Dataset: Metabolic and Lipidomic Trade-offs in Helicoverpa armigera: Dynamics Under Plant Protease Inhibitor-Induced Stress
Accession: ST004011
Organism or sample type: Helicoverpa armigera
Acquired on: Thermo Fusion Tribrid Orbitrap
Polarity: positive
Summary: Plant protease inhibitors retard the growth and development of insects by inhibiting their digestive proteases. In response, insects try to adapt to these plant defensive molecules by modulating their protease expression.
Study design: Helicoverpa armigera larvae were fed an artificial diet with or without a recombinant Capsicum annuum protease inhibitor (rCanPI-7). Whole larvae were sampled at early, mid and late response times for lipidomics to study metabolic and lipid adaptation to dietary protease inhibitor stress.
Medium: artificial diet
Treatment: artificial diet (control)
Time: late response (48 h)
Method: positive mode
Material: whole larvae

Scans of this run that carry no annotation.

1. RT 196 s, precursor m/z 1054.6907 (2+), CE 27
86.0960:78 104.1064:163 146.9807:106 173.5030:44 184.0720:999 198.0877:84 339.2873:46 485.2605:445 486.2631:62 504.3422:65 522.3516:428 523.3546:59 533.3369:55 544.3336:906 545.3361:119 794.0081:73 1043.6903:53 1054.6807:90

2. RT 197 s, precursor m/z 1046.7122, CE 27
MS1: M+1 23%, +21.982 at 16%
86.0959:40 146.9808:52 184.0720:999 185.0755:251 186.0762:123 485.2602:63 486.2639:49 522.3517:40 523.3550:81 524.3578:86 525.3599:36 544.3333:56 545.3367:49

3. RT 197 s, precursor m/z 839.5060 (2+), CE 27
86.0958:58 104.1063:29 146.9807:212 148.8370:27 148.8473:25 148.8586:22 173.5022:44 339.2865:73 485.2603:525 486.2640:142 496.3367:23 544.3335:999 544.3828:26 545.3373:214 1043.5929:21 1065.6870:21

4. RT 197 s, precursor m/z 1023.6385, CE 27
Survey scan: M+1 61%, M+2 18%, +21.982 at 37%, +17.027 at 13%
86.0959:82 146.9807:373 184.0720:104 339.2867:166 361.2689:34 485.2603:999 544.3333:963

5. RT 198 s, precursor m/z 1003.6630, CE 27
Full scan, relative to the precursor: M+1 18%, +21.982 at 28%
86.0960:24 184.0720:999 185.0755:193 186.0763:61 522.3512:49 523.3550:79 524.2687:37 524.3577:59

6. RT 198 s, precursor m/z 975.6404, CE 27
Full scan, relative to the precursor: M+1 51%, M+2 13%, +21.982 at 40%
104.1064:94 184.0720:999 478.3255:41 496.3360:142 504.3407:29 522.3516:131

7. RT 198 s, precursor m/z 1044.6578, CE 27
86.0960:23 184.0721:999 185.0754:102 504.3417:21 522.3519:100 523.3553:99

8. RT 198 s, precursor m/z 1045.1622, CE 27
86.0960:23 184.0722:999 185.0755:111 504.3416:20 505.3452:21 522.3522:102 523.3555:99

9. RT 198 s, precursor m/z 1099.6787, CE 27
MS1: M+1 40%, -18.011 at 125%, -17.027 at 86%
86.0957:113 126.0024:47 146.9808:416 184.0719:152 308.0207:52 317.1944:54 339.2867:98 485.2603:765 486.2629:63 544.3334:999 544.3762:87 545.3364:121 574.5804:50 653.6284:51 723.4226:57

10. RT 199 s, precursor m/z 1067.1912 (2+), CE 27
86.0960:65 146.9808:161 339.2870:38 340.2901:22 485.2604:487 486.2639:382 487.2663:32 544.3336:999 545.3369:965 546.3397:92

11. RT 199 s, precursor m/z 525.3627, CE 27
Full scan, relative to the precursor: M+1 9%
86.0960:28 184.0722:999 185.0757:538 186.0764:658 187.0798:141 507.3504:36 525.3606:34

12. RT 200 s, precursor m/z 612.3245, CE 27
86.0960:91 104.1061:24 146.9808:473 339.2869:226 361.2688:38 485.2605:999 544.3337:754

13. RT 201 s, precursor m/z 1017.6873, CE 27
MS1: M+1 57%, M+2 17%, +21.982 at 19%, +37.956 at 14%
86.0960:27 104.1064:154 184.0721:999 478.3260:63 496.3363:278 504.3409:25 522.3519:142

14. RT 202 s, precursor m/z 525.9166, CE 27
86.0960:39 184.0721:999 185.0756:530 186.0764:635 187.0798:148 507.3506:32

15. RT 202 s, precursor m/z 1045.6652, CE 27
86.0960:37 104.1064:23 146.9808:55 184.0721:999 185.0755:177 186.0763:49 339.2867:22 485.2606:133 486.2641:27 505.3449:21 522.3519:62 523.3553:85 524.3578:51 544.3336:112 545.3372:32

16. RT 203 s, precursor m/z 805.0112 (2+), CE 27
86.0960:66 146.9808:261 173.4975:38 339.2868:102 361.2677:22 485.2604:750 486.2638:69 544.3335:999 545.3372:116

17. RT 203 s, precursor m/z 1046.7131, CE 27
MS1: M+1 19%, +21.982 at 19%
86.0959:43 104.1064:25 146.9807:115 184.0720:999 185.0755:247 186.0763:130 339.2870:32 340.2903:26 485.2601:177 486.2636:134 505.3436:21 522.3514:48 523.3544:91 524.3570:78 525.3606:37 544.3331:126 545.3367:116

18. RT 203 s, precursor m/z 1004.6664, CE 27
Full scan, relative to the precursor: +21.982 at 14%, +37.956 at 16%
86.0958:20 184.0720:999 185.0754:238 186.0764:118 339.2874:30 340.2912:22 522.3542:31 523.3560:63 524.2695:119 524.3580:80 525.2704:80 525.3633:33

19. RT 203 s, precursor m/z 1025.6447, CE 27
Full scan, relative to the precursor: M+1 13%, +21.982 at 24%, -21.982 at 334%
86.0959:178 146.9808:865 147.9844:56 184.0720:442 185.0755:71 339.2875:236 340.2902:137 341.2934:72 361.2694:50 407.6975:46 485.2605:830 486.2639:928 487.2660:527 524.2686:357 544.3332:693 545.3369:999 546.3394:616 548.5258:41

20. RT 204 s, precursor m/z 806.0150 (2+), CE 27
86.0960:86 146.9808:388 173.4972:61 339.2868:113 340.2904:46 361.2695:28 485.2605:801 486.2639:378 487.2670:58 544.3336:999 545.3369:570 546.3397:92

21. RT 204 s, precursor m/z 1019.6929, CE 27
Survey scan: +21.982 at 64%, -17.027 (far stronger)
104.1063:177 146.9805:41 148.8317:36 148.8420:56 148.8519:38 184.0720:999 185.0754:169 186.0763:46 459.2465:44 485.2599:166 496.3349:89 497.3390:137 498.3424:47 518.3198:75 522.3517:43 523.3567:69 524.3595:43 544.3327:119

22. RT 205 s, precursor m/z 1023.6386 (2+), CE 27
86.0960:26 146.9808:76 184.0721:62 339.2872:26 485.2605:456 544.3336:999

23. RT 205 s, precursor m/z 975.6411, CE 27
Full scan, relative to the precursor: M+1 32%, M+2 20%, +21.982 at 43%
104.1064:133 184.0720:999 478.3259:47 496.3360:226 504.3394:28 522.3516:123

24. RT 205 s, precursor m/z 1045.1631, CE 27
86.0960:25 184.0721:999 185.0755:106 485.2607:38 504.3415:22 505.3451:20 522.3522:102 523.3555:102 544.3339:39

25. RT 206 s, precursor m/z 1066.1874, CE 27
86.0960:91 146.9808:350 198.0877:21 339.2870:140 361.2687:32 485.2606:991 486.2641:94 544.3337:999 545.3372:117

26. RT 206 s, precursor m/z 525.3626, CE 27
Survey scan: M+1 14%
86.0960:28 184.0722:999 185.0757:532 186.0765:628 187.0798:131 340.2905:23 507.3503:36 525.3607:34

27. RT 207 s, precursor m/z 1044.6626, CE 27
86.0960:26 184.0721:999 185.0756:102 485.2605:36 505.3451:21 522.3520:103 523.3554:100 544.3341:38

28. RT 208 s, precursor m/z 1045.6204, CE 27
86.0960:59 104.1064:34 146.9808:172 184.0721:999 185.0755:152 186.0762:41 339.2868:68 485.2605:376 486.2632:49 522.3521:63 523.3551:89 524.2691:34 524.3581:48 544.3336:361 545.3367:50

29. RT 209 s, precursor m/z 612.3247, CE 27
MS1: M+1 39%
86.0960:96 146.9808:438 339.2870:188 361.2682:33 485.2605:999 544.3336:769

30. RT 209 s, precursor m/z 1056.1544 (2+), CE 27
86.0961:56 104.1064:57 146.9808:190 173.5026:63 184.0719:106 339.2869:61 485.2606:711 486.2631:139 522.3525:33 523.3570:27 544.3337:999 545.3370:222 546.3410:25 560.3082:21 1045.6146:38

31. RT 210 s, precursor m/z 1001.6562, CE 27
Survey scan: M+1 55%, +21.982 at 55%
184.0721:999 504.3415:39 522.3519:166

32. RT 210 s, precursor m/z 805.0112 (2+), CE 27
86.0961:65 104.1064:42 146.9809:240 173.5031:50 339.2869:106 361.2691:23 485.2606:774 486.2639:78 544.3337:999 545.3376:103

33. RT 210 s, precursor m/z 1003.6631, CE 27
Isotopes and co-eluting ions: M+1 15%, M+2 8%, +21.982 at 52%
86.0958:22 104.1063:28 184.0720:999 185.0756:163 186.0765:51 339.2870:47 505.3449:21 506.3464:22 522.3513:60 523.3563:89 524.2686:340 524.3577:66

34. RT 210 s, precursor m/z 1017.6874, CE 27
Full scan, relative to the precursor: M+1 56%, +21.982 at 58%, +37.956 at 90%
86.0959:22 104.1064:169 184.0721:999 478.3275:48 485.2624:26 496.3365:303 504.3446:30 522.3514:108

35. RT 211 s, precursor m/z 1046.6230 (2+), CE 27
104.1065:109 146.9808:173 173.4958:103 173.5053:74 184.0721:655 185.0757:127 186.0765:54 339.2873:63 485.2602:549 486.2641:342 522.3518:103 523.3544:172 524.2686:68 524.3580:130 525.2731:56 525.3625:95 544.3337:999 545.3372:766

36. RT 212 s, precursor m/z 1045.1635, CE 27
86.0960:34 104.1064:103 146.9809:25 184.0721:999 185.0756:106 485.2606:82 504.3415:34 505.3451:36 522.3519:159 523.3554:161 544.3337:67

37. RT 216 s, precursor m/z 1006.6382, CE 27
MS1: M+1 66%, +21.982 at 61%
86.0959:31 104.1064:252 184.0721:999 504.3414:110 522.3518:379

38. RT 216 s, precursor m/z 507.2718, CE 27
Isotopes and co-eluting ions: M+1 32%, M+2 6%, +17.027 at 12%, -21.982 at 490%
359.1796:6 507.2681:999

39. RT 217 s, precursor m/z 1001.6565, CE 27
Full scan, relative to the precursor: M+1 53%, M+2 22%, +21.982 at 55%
86.0960:21 104.1064:251 184.0721:999 504.3415:133 522.3518:618

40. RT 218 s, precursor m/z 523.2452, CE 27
86.0961:26 104.1065:283 105.1098:65 184.0724:999 185.0754:237 505.3454:99

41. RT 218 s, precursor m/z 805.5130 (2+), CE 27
86.0959:62 104.1064:488 146.9808:155 173.5024:76 339.2871:51 485.2604:837 486.2640:183 507.2687:31 544.3334:999 545.3370:225

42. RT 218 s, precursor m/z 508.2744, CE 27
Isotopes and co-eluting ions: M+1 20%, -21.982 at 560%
148.8408:5 184.0723:22 508.2716:999

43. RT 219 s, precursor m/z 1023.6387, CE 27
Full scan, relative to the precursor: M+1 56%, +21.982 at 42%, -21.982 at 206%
86.0961:46 104.1065:500 146.9808:146 184.0720:60 339.2871:73 485.2608:999 522.3513:25 544.3339:779

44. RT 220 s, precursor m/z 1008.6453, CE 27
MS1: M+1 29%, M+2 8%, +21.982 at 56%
86.0958:33 104.1064:338 105.1096:65 184.0721:999 185.0756:164 186.0764:61 485.2616:29 504.3411:55 505.3450:70 506.3483:41 522.3519:182 523.2426:62 523.3550:238 524.2480:37 524.3573:145

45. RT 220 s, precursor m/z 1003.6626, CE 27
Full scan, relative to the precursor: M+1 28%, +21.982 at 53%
104.1064:369 105.1096:55 167.9784:35 184.0720:999 185.0755:182 186.0761:53 339.2874:60 459.2451:49 463.2164:180 504.3409:60 505.3434:74 506.3476:60 519.3248:32 522.3516:226 523.3549:316 524.2686:604 524.3569:217 544.3323:35

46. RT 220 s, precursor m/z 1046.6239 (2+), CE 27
86.0957:59 104.1064:700 105.1094:61 146.9809:90 148.8420:61 173.5005:71 184.0721:272 185.0752:58 485.2607:587 486.2639:262 522.3519:125 523.3546:195 524.3583:173 525.3603:65 544.3337:999 545.3367:567 560.3070:42 562.3084:66

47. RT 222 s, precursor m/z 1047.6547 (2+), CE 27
86.0960:54 104.1064:454 105.1096:45 146.9809:91 173.5031:78 184.0718:39 339.2877:28 407.4503:27 485.2607:590 486.2643:154 487.2654:29 523.3556:26 544.3337:999 545.3371:323 546.3384:86 1065.6714:52

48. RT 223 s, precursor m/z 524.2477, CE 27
86.0960:30 104.1065:340 105.1098:115 184.0723:999 185.0756:399 186.0764:279 339.2872:32 463.2168:55 506.3479:128

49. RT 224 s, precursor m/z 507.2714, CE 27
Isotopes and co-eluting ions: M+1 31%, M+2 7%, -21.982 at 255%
359.1804:7 507.2681:999

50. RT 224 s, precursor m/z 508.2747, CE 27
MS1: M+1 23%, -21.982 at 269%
184.0720:10 336.3235:9 508.2715:999

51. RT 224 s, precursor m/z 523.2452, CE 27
86.0960:25 104.1065:274 105.1098:65 184.0723:999 185.0755:232 505.3452:97

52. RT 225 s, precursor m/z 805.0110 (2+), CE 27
86.0956:78 89.0590:49 104.1064:490 133.0845:62 146.9810:167 173.4976:119 339.2869:61 407.2298:25 485.2604:876 486.2633:71 507.2683:60 528.6676:29 544.3336:999 545.3384:143 573.8780:25 789.0395:26 1065.6683:25 1100.2500:26

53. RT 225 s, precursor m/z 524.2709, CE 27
86.0960:30 104.1065:329 105.1098:112 184.0723:999 185.0757:401 186.0764:280 339.2872:31 463.2168:62 506.3479:130 524.2688:37

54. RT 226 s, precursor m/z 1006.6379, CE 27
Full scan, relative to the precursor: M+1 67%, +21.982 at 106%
86.0960:29 104.1064:274 184.0720:999 504.3411:112 522.3516:444

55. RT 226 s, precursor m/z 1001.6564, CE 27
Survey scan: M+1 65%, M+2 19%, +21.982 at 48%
104.1064:259 184.0720:999 504.3414:119 522.3518:541

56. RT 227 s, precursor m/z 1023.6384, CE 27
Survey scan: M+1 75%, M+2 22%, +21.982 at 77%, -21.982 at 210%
86.0960:48 104.1064:484 146.9807:204 184.0721:47 339.2867:74 409.3737:27 485.2604:999 486.2618:20 544.3334:858 544.3821:28

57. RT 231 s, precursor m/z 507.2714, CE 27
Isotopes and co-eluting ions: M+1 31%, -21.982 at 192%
359.1805:7 507.2682:999

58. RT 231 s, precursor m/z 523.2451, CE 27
86.0960:23 104.1065:215 105.1098:49 184.0723:999 185.0755:241 505.3453:82 523.2429:22

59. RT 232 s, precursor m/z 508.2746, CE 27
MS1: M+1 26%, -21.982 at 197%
184.0718:6 336.3235:24 367.2812:10 508.2716:999

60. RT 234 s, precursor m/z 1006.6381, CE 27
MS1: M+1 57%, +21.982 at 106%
86.0957:25 104.1064:187 107.0429:20 184.0721:999 290.9597:22 407.7362:30 504.3413:99 522.3523:351 696.0768:23 920.0408:21 959.0969:22

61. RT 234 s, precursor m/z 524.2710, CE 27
86.0960:30 104.1064:236 105.1097:82 167.9787:33 184.0721:999 185.0755:397 186.0763:280 339.2869:64 463.2164:94 506.3475:100 524.2749:85

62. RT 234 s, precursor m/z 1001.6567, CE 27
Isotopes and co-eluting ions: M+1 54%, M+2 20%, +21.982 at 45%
86.0960:26 104.1064:203 121.0230:22 128.8269:22 145.9006:23 181.8700:21 182.8677:24 184.0720:999 281.2918:24 407.7628:27 407.8051:28 411.7921:25 426.6550:24 479.9502:22 504.3419:77 522.3515:404 565.9023:25 669.5859:26

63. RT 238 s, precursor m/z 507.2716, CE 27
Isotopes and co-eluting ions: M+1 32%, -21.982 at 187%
359.1803:6 507.2682:999

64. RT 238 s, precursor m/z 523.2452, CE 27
86.0960:22 104.1065:172 105.1098:39 184.0722:999 185.0755:235 505.3450:69 523.2426:23

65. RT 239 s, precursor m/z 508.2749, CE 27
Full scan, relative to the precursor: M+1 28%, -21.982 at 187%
80.0622:6 93.9919:5 179.9384:5 184.0719:16 210.2272:5 336.0945:6 336.3241:33 367.2813:7 438.3478:5 508.2717:999

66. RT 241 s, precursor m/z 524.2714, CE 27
86.0960:26 104.1064:196 105.1097:62 167.9787:29 184.0721:999 185.0756:353 186.0764:245 339.2870:85 463.2166:97 506.3477:81 524.2736:107

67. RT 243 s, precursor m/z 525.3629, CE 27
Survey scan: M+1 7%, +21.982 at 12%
86.0959:37 104.1064:193 105.1099:76 167.9787:53 184.0720:999 185.0756:424 185.9891:27 186.0763:484 187.0797:111 335.0420:21 340.2904:130 407.8001:21 407.8354:20 464.2201:151 507.3510:72 525.3597:139

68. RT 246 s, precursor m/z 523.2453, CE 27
86.0960:23 104.1064:192 105.1097:43 184.0721:999 185.0755:231 505.3448:68 523.2422:26

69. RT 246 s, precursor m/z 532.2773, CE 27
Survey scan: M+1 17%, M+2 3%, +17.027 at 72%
119.0848:999 120.0881:358 133.0640:151 134.0673:56 146.9805:26 263.1260:22 375.1683:41 431.2318:30 473.2604:44

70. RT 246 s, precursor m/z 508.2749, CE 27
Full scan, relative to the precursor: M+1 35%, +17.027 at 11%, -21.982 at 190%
89.1184:9 118.1507:8 132.0744:9 184.0718:23 252.8662:10 336.3237:41 386.7662:9 386.8023:10 508.2715:999

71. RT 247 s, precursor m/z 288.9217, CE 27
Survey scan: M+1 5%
77.6615:22 83.6383:20 90.9762:999 93.6294:21 97.5930:23 168.5941:23 173.5024:86 178.6943:21 192.6867:20 220.9329:73

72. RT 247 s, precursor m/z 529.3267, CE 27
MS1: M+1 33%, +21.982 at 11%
133.1003:999 148.8294:313 148.8407:557 148.8504:393 148.8613:262 206.1442:201 230.0431:222 256.2618:276 257.2659:228 276.3306:182 379.9786:220 394.0144:186 474.3899:210

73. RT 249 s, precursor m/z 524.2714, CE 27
86.0960:28 104.1064:216 105.1097:61 167.9785:38 184.0720:999 185.0756:336 186.0763:217 339.2869:108 463.2163:117 506.3476:81 524.2731:127

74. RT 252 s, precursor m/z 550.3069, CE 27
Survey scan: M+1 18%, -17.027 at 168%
98.9707:22 104.1067:23 119.0848:999 120.0881:569 121.0917:61 133.0639:154 134.0677:78 138.1403:22 184.0718:192 185.0759:72 186.0770:43 220.9336:27 250.1170:24 263.1264:47 264.1307:78 265.1320:38 288.9198:25 406.9815:25
